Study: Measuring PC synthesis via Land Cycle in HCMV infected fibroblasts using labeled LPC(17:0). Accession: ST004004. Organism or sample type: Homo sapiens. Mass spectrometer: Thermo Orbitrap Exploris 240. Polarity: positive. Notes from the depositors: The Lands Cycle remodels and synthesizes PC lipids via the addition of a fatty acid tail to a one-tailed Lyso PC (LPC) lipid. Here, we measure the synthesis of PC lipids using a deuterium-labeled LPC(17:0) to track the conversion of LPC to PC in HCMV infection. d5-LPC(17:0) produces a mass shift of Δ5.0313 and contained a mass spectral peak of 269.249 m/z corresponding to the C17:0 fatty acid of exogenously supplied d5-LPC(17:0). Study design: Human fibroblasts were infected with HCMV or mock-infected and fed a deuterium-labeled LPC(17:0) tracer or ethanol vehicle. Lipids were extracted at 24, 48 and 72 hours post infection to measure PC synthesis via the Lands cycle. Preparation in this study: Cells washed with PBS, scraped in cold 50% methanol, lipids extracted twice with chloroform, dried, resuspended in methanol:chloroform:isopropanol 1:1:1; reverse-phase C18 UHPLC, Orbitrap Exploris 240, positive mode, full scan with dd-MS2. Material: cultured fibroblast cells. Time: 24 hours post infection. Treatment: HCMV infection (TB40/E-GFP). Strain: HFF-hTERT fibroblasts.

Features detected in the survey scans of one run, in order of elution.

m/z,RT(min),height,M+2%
1293.1978,1.47,1.7e5,-
962.3092,1.47,1.6e5,-
1016.2740,1.47,1.6e5,-
757.6659,1.47,1.5e5,-
1295.1964,1.47,1.5e5,-
768.5378,1.47,1.4e5,-
752.7102,1.47,1.4e5,-
1018.2707,1.47,1.3e5,-
254.8237,1.47,1.3e5,-
788.4335,1.47,1.3e5,-
755.6684,1.47,1.3e5,-
1297.1938,1.47,1.0e5,-
1276.3360,1.47,8.8e4,-
1289.2046,1.47,8.7e4,-
1273.3784,1.47,8.0e4,-
1020.2683,1.47,7.8e4,-
797.5538,1.47,7.7e4,-
1076.2303,1.47,7.7e4,-
1304.1453,1.47,7.2e4,-
752.4645,1.47,7.2e4,-
865.4236,1.47,7.0e4,-
981.3402,1.47,6.8e4,-
459.7126,1.47,6.7e4,-
810.4238,1.47,6.7e4,-
749.7520,1.47,6.1e4,-
753.6714,1.47,5.9e4,-
577.6271,1.47,5.8e4,-
1068.7962,1.47,5.8e4,-
772.5318,1.48,3.2e5,-
1306.0667,1.48,3.1e5,-
786.4366,1.48,2.7e5,-
1310.0608,1.48,2.6e5,-
958.3152,1.48,2.3e5,-
666.5254,1.48,2.1e5,-
548.6109,1.48,2.1e5,-
1298.1529,1.48,1.8e5,-
773.4933,1.48,1.8e5,-
1286.2448,1.48,1.8e5,-
1300.1510,1.48,1.7e5,-
1014.2770,1.48,1.3e5,-
434.6907,1.48,1.1e5,-
1283.2877,1.48,1.1e5,-
1302.0747,1.48,9.2e4,-
1281.2898,1.48,9.2e4,-
750.7134,1.48,8.1e4,-
691.5473,1.48,7.9e4,-
953.3601,1.48,7.8e4,-
1287.2831,1.48,7.3e4,-
985.3351,1.48,7.2e4,-
1333.0875,1.48,7.1e4,-
573.6328,1.48,6.2e4,-
925.3792,1.48,6.1e4,-
776.4518,1.48,6.0e4,-
670.5198,1.48,5.9e4,-
1282.2509,1.48,5.9e4,-
805.4671,1.48,5.8e4,-
462.1464,1.48,5.7e4,-
1308.0641,1.49,3.0e5,-
774.5288,1.49,2.9e5,-
956.3182,1.49,2.6e5,-
490.6523,1.49,2.4e5,-
769.5735,1.49,2.4e5,-
1312.0584,1.49,1.9e5,-
764.6183,1.49,1.8e5,-
1305.1070,1.49,1.7e5,-
722.4872,1.49,1.3e5,-
759.6627,1.49,1.2e5,-
492.6493,1.49,1.2e5,-
1302.1481,1.49,1.2e5,-
662.5316,1.49,1.0e5,-
633.5884,1.49,9.6e4,-
1012.2799,1.49,9.2e4,-
1368.0208,1.49,9.0e4,-
1292.2372,1.49,8.9e4,-
751.4666,1.49,7.7e4,-
794.5956,1.49,7.5e4,-
806.5029,1.49,7.4e4,-
1279.2934,1.49,7.2e4,-
754.4620,1.49,7.1e4,-
846.3919,1.49,6.4e4,-
1134.1886,1.49,6.4e4,-
1282.3281,1.49,6.3e4,-
779.9650,1.49,6.1e4,-
515.6742,1.49,6.0e4,-
1060.3656,1.49,6.0e4,-
1300.3968,1.49,5.8e4,-
782.4426,1.50,6.6e5,-
767.5763,1.50,3.1e5,-
778.4486,1.50,2.7e5,-
960.3121,1.50,2.2e5,-
1303.1079,1.50,2.1e5,-
1304.0705,1.50,2.0e5,-
838.4044,1.50,1.9e5,-
372.7380,1.50,1.7e5,-
546.6138,1.50,1.7e5,-
488.6552,1.50,1.7e5,-
771.5704,1.50,1.7e5,-
776.5257,1.50,1.6e5,-
954.3218,1.50,1.6e5,-
1301.1101,1.50,1.5e5,-
896.3630,1.50,1.5e5,-
902.3536,1.50,1.4e5,-
766.6152,1.50,1.4e5,-
1288.2423,1.50,1.4e5,-
844.3951,1.50,1.3e5,-
807.4645,1.50,1.2e5,-
763.5823,1.50,1.2e5,-
1307.1044,1.50,1.1e5,-
802.5075,1.50,1.0e5,-
1285.2851,1.50,1.0e5,-
370.7411,1.50,1.0e5,-
809.4617,1.50,1.0e5,-
758.6274,1.50,1.0e5,-
1280.3301,1.50,9.9e4,-
904.3506,1.50,9.4e4,-
1289.2800,1.50,8.6e4,-
754.7075,1.50,8.3e4,-
726.4810,1.50,7.9e4,-
753.4640,1.50,7.9e4,-
457.7157,1.50,7.5e4,-
946.4066,1.50,7.3e4,-
1364.0270,1.50,7.2e4,-
486.6582,1.50,7.1e4,-
1274.3388,1.50,6.8e4,-
792.5983,1.50,6.8e4,-
773.5673,1.50,6.7e4,-
745.7578,1.50,6.7e4,-
894.3662,1.50,6.5e4,-
721.4884,1.50,6.1e4,-
943.4480,1.50,5.9e4,-
768.6124,1.50,5.7e4,-
775.4902,1.51,3.4e5,-
900.3565,1.51,2.1e5,-
604.5727,1.51,1.5e5,-
1296.1544,1.51,1.5e5,-
1290.2396,1.51,1.4e5,-
1314.0542,1.51,1.4e5,-
1299.1144,1.51,9.5e4,-
1366.0244,1.51,8.6e4,-
608.3850,1.51,8.6e4,-
1294.1599,1.51,8.5e4,-
811.4225,1.51,8.2e4,-
1335.0845,1.51,8.1e4,-
812.4208,1.51,7.8e4,-
1309.1017,1.51,7.3e4,-
761.6599,1.51,7.3e4,-
1041.2961,1.51,6.8e4,-
631.5916,1.51,6.3e4,-
1294.2333,1.51,6.3e4,-
1370.0177,1.51,6.1e4,-
948.8845,1.51,6.0e4,-
1074.2336,1.51,5.9e4,-
949.8845,1.51,5.8e4,-
695.5050,1.51,5.7e4,-
564.3589,1.52,1.4e5,-
520.3327,1.52,1.2e5,-
476.3066,1.52,1.1e5,-
725.4826,1.52,9.0e4,-
1278.3325,1.52,8.9e4,-
790.4303,1.52,8.7e4,-
1132.1911,1.52,8.7e4,-
370.2588,1.52,8.1e4,-
1316.0528,1.52,7.6e4,-
964.3070,1.52,6.6e4,-
1271.3804,1.52,6.2e4,-
1275.3739,1.52,5.8e4,-
1310.3068,1.52,5.7e4,-
217.1047,1.53,7.4e4,-
785.4385,1.53,6.4e4,-
610.5636,1.54,1.2e5,-
1291.2001,1.54,1.2e5,-
668.5222,1.54,9.5e4,-
388.2543,1.55,1.2e5,-
283.1751,1.55,9.4e4,-
955.3568,1.55,5.8e4,-
335.1060,1.56,2.0e5,-
783.4418,1.56,9.4e4,-
783.4783,1.56,6.8e4,-
1284.2499,1.56,6.6e4,-
327.2013,1.56,6.0e4,-
257.0995,1.57,2.2e5,-
341.2435,1.57,1.0e5,-
494.6463,1.57,6.5e4,-
1297.1190,1.57,5.7e4,-
309.1263,1.59,1.8e5,-
327.2279,1.59,8.2e4,-
1299.1905,1.59,7.0e4,-
1043.2932,1.59,5.8e4,-
952.3249,1.59,5.7e4,-
370.2952,1.60,3.1e5,-
215.1253,1.60,1.1e5,-
322.9373,1.60,1.1e5,-
344.2279,1.60,1.1e5,-
403.1025,1.60,7.7e4,-
747.7551,1.60,6.4e4,-
241.0682,1.60,5.9e4,-
253.0170,1.61,8.4e4,-
811.4586,1.61,8.4e4,-
778.5230,1.61,7.4e4,-
291.0018,1.63,4.6e5,-
373.0415,1.63,1.1e5,-
223.0941,1.63,6.4e4,-
295.1153,1.63,6.3e4,-
229.1411,1.63,5.7e4,-
238.1413,1.64,1.4e5,-
224.1257,1.64,1.3e5,-
283.1154,1.64,1.2e5,-
432.2803,1.64,1.2e5,-
307.0144,1.64,9.5e4,-
460.0788,1.64,7.2e4,-
372.2745,1.64,7.2e4,-
465.0343,1.64,6.4e4,-
517.6712,1.64,6.2e4,-
520.0456,1.64,6.2e4,-
414.9303,1.64,5.7e4,-
798.4166,1.66,9.0e4,-
355.0631,1.66,7.7e4,-
357.0880,1.66,7.7e4,-
353.1576,1.67,6.7e4,-
566.0873,1.67,6.5e4,-
304.9267,1.68,1.3e5,-
311.1467,1.68,7.0e4,-
470.9021,1.68,5.9e4,-
281.0482,1.69,2.1e5,-
331.2091,1.69,2.0e5,-
363.1778,1.69,1.8e5,-
248.9549,1.69,1.3e5,-
239.0890,1.69,1.2e5,-
617.1264,1.69,1.2e5,-
396.9198,1.69,9.9e4,-
479.0500,1.69,7.9e4,-
347.9733,1.69,6.2e4,-
210.1100,1.70,7.6e5,-
431.0949,1.70,3.4e5,-
357.2830,1.70,3.0e5,-
232.0345,1.70,1.7e5,-
387.0570,1.70,1.7e5,-
353.1165,1.70,1.5e5,-
207.1016,1.70,1.0e5,-
488.1100,1.70,1.0e5,-
384.2189,1.70,9.1e4,-
246.0501,1.70,8.8e4,-
252.1570,1.70,8.3e4,-
243.1204,1.70,7.0e4,-
271.0471,1.70,6.3e4,-
251.0890,1.70,6.3e4,-
305.0175,1.71,7.2e5,-
386.2902,1.71,2.3e5,-
656.1974,1.71,2.1e5,-
273.1672,1.71,2.0e5,-
267.0327,1.71,1.9e5,-
367.1321,1.71,1.8e5,-
424.9509,1.71,1.5e5,-
359.0259,1.71,1.2e5,-
513.1367,1.71,6.4e4,-
319.9419,1.72,6.4e4,-
469.1104,1.73,1.8e5,-
211.0940,1.73,7.3e4,-
269.1361,1.73,5.8e4,-
389.2509,1.74,1.3e5,-
217.1071,1.74,1.3e5,-
227.1253,1.74,9.3e4,-
552.0718,1.74,5.9e4,-
336.9530,1.75,2.1e5,-
262.9705,1.75,2.0e5,-
227.0402,1.75,1.8e5,-
425.0844,1.75,1.2e5,-
281.0997,1.75,7.7e4,-
229.0003,1.75,6.9e4,-
484.9177,1.75,6.3e4,-
295.0640,1.76,2.3e5,-
232.9599,1.76,6.9e4,-
452.9822,1.76,6.2e4,-
243.0159,1.77,8.6e4,-
237.0757,1.77,7.5e4,-
255.0840,1.77,6.3e4,-
575.6298,1.77,6.1e4,-
213.0245,1.78,5.2e5,-
309.0796,1.78,1.2e5,-
613.1772,1.78,1.0e5,-
661.1527,1.78,9.8e4,-
470.9928,1.78,9.6e4,-
401.0727,1.78,9.1e4,-
657.2009,1.78,7.9e4,-
640.0698,1.78,6.8e4,-
332.9580,1.79,3.7e5,-
226.1802,1.79,2.5e5,-
241.1046,1.79,1.4e5,-
225.1098,1.79,1.1e5,-
423.2142,1.79,6.6e4,-
446.2747,1.80,1.1e5,-
485.0084,1.80,1.0e5,-
257.0315,1.80,8.3e4,-
214.0241,1.80,5.8e4,-
297.1310,1.80,5.7e4,-
245.0507,1.81,7.7e5,-
276.9861,1.81,3.2e5,-
318.9423,1.81,3.0e5,-
271.0788,1.81,2.1e5,-
410.9354,1.81,1.4e5,-
496.1294,1.81,1.4e5,-
800.4138,1.81,8.7e4,-
397.0106,1.81,8.5e4,-
594.1188,1.81,8.1e4,-
428.9458,1.81,7.3e4,-
265.1048,1.81,6.0e4,-
319.0331,1.82,7.9e5,-
333.0488,1.82,5.9e5,13
425.3109,1.82,3.7e5,-
447.2927,1.82,3.6e5,-
350.9686,1.82,3.0e5,-
201.0245,1.82,2.4e5,-
266.1726,1.82,2.4e5,-
477.2263,1.82,1.8e5,-
805.2169,1.82,1.8e5,-
306.0169,1.82,1.3e5,-
849.2429,1.82,1.0e5,-
544.9751,1.82,9.4e4,-
455.2446,1.82,8.0e4,-
253.1046,1.82,7.7e4,-
382.9949,1.82,7.5e4,-
250.1778,1.82,6.3e4,-
793.4613,1.82,6.2e4,-
364.9843,1.83,2.5e5,-
505.3346,1.83,2.1e5,-
379.0000,1.83,1.7e5,-
215.0402,1.83,1.5e5,-
436.2386,1.83,1.3e5,-
342.2639,1.83,8.3e4,-
281.1361,1.83,7.9e4,-
489.2246,1.83,7.7e4,-
442.9616,1.83,7.4e4,-
608.1341,1.83,7.0e4,-
478.3160,1.83,5.9e4,-
461.2314,1.84,1.6e5,-
796.4199,1.84,8.7e4,-
493.0654,1.84,8.7e4,-
395.2429,1.85,2.8e5,-
596.2002,1.85,1.6e5,-
415.0884,1.85,1.0e5,-
631.2933,1.85,8.4e4,-
320.9393,1.85,6.3e4,-
464.1550,1.85,5.9e4,-
443.3409,1.87,6.9e5,-
451.2301,1.87,6.0e5,-
435.2353,1.87,4.7e5,-
429.2482,1.87,3.7e5,-
203.0038,1.87,3.2e5,-
305.1595,1.87,3.1e5,-
343.1153,1.87,2.7e5,-
411.2377,1.87,2.5e5,-
384.2956,1.87,2.3e5,-
804.2133,1.87,2.3e5,-
367.2690,1.87,2.1e5,-
612.1695,1.87,2.1e5,-
309.2271,1.87,1.8e5,-
339.1800,1.87,1.6e5,-
393.0156,1.87,1.4e5,-
411.0260,1.87,1.2e5,-
333.9577,1.87,1.2e5,-
472.2711,1.87,9.9e4,-
580.1032,1.87,9.2e4,-
355.1747,1.87,8.8e4,-
407.0312,1.87,8.3e4,-
438.2827,1.87,6.2e4,-
349.1233,1.88,2.9e5,-
309.1313,1.88,1.9e5,-
218.0189,1.88,1.5e5,-
260.1726,1.88,1.4e5,-
233.0319,1.88,1.4e5,-
245.0785,1.88,1.1e5,-
440.2121,1.88,9.9e4,-
612.1856,1.88,8.5e4,-
447.1284,1.88,7.8e4,-
246.9756,1.88,5.9e4,-
441.2248,1.89,1.4e5,-
259.1539,1.89,1.4e5,-
329.1466,1.89,1.1e5,-
321.0300,1.89,1.0e5,-
247.0476,1.89,9.0e4,-
243.0758,1.89,8.8e4,-
334.9550,1.89,7.1e4,-
354.2617,1.90,1.7e5,-
310.2357,1.90,1.1e5,-
274.2739,1.91,4.8e5,-
499.0240,1.91,1.1e5,-
267.1571,1.91,7.5e4,-
352.2461,1.91,6.2e4,-
265.1798,1.91,6.0e4,-
328.1448,1.92,7.1e5,-
333.1672,1.92,6.8e5,-
361.0801,1.92,2.0e5,-
237.1122,1.92,1.8e5,-
317.1724,1.92,1.7e5,-
439.0572,1.92,1.5e5,-
221.1173,1.92,1.3e5,-
489.2255,1.92,1.2e5,-
484.2699,1.92,1.2e5,-
323.0953,1.92,6.7e4,-
233.1536,1.92,6.6e4,-
